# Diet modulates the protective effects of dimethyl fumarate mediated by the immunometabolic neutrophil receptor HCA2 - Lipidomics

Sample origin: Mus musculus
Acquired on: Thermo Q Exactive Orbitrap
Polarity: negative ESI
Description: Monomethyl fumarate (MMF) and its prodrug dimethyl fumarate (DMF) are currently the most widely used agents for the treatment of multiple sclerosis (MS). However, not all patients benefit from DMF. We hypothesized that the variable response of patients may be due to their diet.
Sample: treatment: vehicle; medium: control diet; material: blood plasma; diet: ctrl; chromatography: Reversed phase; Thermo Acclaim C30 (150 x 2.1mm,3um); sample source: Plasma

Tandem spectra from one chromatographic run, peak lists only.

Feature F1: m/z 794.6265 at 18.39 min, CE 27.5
76.930(7) 91.977(27) 139.079(8) 219.067(22) 779.599(100) 794.624(11)

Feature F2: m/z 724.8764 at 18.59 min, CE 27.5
85.896(46) 91.973(98) 105.046(44) 110.044(41) 112.987(100) 168.034(42) 248.960(61)

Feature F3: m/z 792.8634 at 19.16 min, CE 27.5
84.062(27) 91.972(68) 91.978(57) 112.987(82) 166.122(32) 185.920(30) 204.182(33) 248.960(100)

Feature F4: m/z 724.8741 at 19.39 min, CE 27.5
91.974(100) 112.988(57) 148.814(53) 325.048(58) 432.200(60) 712.433(65)

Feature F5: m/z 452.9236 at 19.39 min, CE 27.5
50.957(10) 91.974(22) 91.978(17) 112.987(100) 180.974(22) 190.878(14) 258.180(14)

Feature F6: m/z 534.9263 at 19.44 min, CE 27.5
63.083(35) 91.972(51) 91.977(100) 112.987(68) 132.934(41) 160.008(40)

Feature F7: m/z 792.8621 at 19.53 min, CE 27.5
67.097(29) 91.973(100) 91.979(62) 112.987(85) 146.941(30) 248.961(96)

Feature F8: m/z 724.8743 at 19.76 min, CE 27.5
91.974(100) 91.979(38) 95.882(35) 112.987(70) 229.004(36) 265.123(39)

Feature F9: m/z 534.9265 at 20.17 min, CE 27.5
91.977(100) 203.850(59) 220.057(69) 231.913(56) 382.102(59) 406.311(55)

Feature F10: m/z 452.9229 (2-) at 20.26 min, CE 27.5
68.709(34) 69.759(36) 72.647(33) 91.976(100) 124.105(36) 223.079(40) 397.738(43) 640.424(41) 654.803(47) 666.972(49)

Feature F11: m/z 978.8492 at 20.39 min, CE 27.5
91.975(100) 119.151(18) 130.085(20) 169.985(19) 303.233(43)

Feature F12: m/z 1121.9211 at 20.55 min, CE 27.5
78.959(17) 91.975(25) 141.909(10) 168.044(36) 281.249(67) 289.837(11) 626.397(11) 668.425(11) 777.645(14) 779.642(100) 964.303(12) 1061.895(49)

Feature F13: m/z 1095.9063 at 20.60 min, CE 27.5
91.975(85) 131.150(13) 168.044(32) 255.233(60) 281.248(26) 335.149(13) 354.907(14) 447.163(16) 551.241(15) 753.622(26) 779.645(100) 993.526(16) 1030.521(18) 1035.883(56)

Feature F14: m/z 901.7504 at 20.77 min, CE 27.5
91.978(100) 143.015(22) 245.127(23) 352.731(29) 425.983(25)

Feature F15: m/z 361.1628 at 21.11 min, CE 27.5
71.014(6) 91.974(27) 91.980(12) 221.155(68) 236.106(100) 293.176(34) 330.976(7)

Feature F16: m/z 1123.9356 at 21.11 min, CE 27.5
91.976(100) 168.044(19) 215.037(14) 283.264(44) 456.534(15) 483.434(17) 531.425(17) 574.198(19) 779.632(78) 781.657(38) 874.821(20) 1063.911(34)

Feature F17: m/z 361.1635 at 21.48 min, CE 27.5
76.942(21) 91.978(30) 103.048(19) 221.155(53) 236.106(100) 293.176(38) 294.148(22) 357.861(22)

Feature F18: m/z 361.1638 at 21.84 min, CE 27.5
85.928(17) 91.977(19) 117.145(18) 221.155(81) 236.106(100) 293.175(36) 294.167(20) 321.072(19)

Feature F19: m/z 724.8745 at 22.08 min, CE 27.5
91.975(100) 112.988(85) 117.011(27) 248.961(67) 312.296(32) 315.052(35) 542.978(35) 580.796(42)

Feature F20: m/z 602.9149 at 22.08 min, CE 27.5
91.972(94) 91.978(100) 112.987(67) 120.099(45) 401.989(48) 499.021(53)

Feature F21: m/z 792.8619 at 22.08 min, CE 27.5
61.066(30) 91.972(70) 91.978(97) 112.987(98) 127.067(42) 243.170(36) 248.961(100) 272.029(35) 426.824(44) 771.947(51)

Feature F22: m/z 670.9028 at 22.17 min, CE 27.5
52.577(24) 54.463(26) 56.329(22) 91.974(100) 104.160(25) 184.301(27) 566.528(32) 652.506(30)

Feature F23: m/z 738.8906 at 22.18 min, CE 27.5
56.926(21) 91.975(100) 112.987(58) 175.220(28) 190.932(28) 611.442(27)

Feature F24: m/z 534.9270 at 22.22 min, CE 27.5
91.973(100) 91.978(47) 110.124(39) 112.987(82) 276.174(42) 334.742(44)

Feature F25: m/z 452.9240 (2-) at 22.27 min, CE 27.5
66.760(13) 68.112(13) 85.001(16) 88.095(14) 91.972(18) 91.977(23) 112.987(100) 115.192(14) 115.452(14) 135.366(16) 180.974(21) 248.960(16) 285.302(19) 288.973(16) 326.638(16) 377.627(18) 478.907(19)

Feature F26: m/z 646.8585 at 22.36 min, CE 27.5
51.564(40) 69.610(39) 70.371(41) 91.973(78) 91.978(100) 113.803(48) 118.797(43) 128.821(46) 187.530(44) 221.464(41) 235.872(46)

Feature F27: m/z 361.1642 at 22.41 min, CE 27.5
71.014(5) 91.973(8) 110.097(6) 179.132(5) 220.147(9) 221.155(51) 235.296(5) 236.106(100) 293.176(24) 351.349(6)

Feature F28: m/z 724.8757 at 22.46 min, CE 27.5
91.973(100) 112.987(68) 143.164(33) 248.961(32) 277.983(32)

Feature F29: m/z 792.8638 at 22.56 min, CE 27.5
91.975(100) 112.987(72) 126.028(23) 179.819(22) 180.974(31) 217.916(24) 248.960(31) 295.309(25) 316.949(25) 346.835(31) 355.877(27) 356.344(27) 371.966(23) 409.738(29) 513.929(23) 634.713(27)

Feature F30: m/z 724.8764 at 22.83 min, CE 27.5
91.973(81) 91.978(84) 112.987(88) 248.961(100) 281.233(55)

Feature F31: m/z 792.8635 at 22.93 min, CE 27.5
91.972(100) 91.978(88) 112.987(84) 124.031(44) 248.961(59) 270.187(42) 500.710(42) 532.086(49) 715.176(48)

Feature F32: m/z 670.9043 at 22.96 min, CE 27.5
54.028(26) 59.959(25) 77.050(32) 91.976(100) 95.936(28) 112.987(52) 119.041(31) 236.103(36) 425.292(33) 500.983(34) 567.063(33)

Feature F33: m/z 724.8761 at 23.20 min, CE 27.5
52.968(37) 91.972(96) 91.978(100) 112.987(81) 248.962(53)

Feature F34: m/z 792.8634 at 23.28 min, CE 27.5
69.051(20) 81.079(20) 91.976(100) 112.987(71) 155.856(22) 180.974(33) 214.941(22) 219.753(26) 248.962(52) 264.272(25) 457.181(27) 462.446(26)

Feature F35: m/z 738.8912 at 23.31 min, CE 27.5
57.969(19) 77.968(23) 88.023(21) 90.091(22) 91.976(100) 112.987(23) 594.250(29)

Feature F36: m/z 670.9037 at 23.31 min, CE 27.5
50.899(46) 51.009(37) 91.978(100) 110.099(60) 112.987(68) 194.079(55) 197.216(58) 264.234(55) 475.282(50) 489.724(57)

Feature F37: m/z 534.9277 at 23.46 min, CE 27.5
84.072(36) 91.976(100) 103.989(35) 112.987(51) 220.891(38) 236.299(38) 238.887(35) 256.034(35) 329.677(37) 523.237(41)

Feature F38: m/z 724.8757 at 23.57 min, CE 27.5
52.986(25) 80.017(28) 91.973(100) 91.979(43) 101.049(34) 112.987(72) 171.192(33) 248.962(71) 442.368(37)

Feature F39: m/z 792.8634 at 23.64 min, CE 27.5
60.065(23) 61.991(25) 91.973(100) 112.988(62) 180.975(40) 248.962(65) 316.951(36) 548.718(34) 590.950(32)

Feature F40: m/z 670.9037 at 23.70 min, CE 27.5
91.978(100) 112.987(50) 115.013(33) 189.955(36) 206.121(34) 317.325(34) 324.282(29) 429.423(35) 440.658(33)
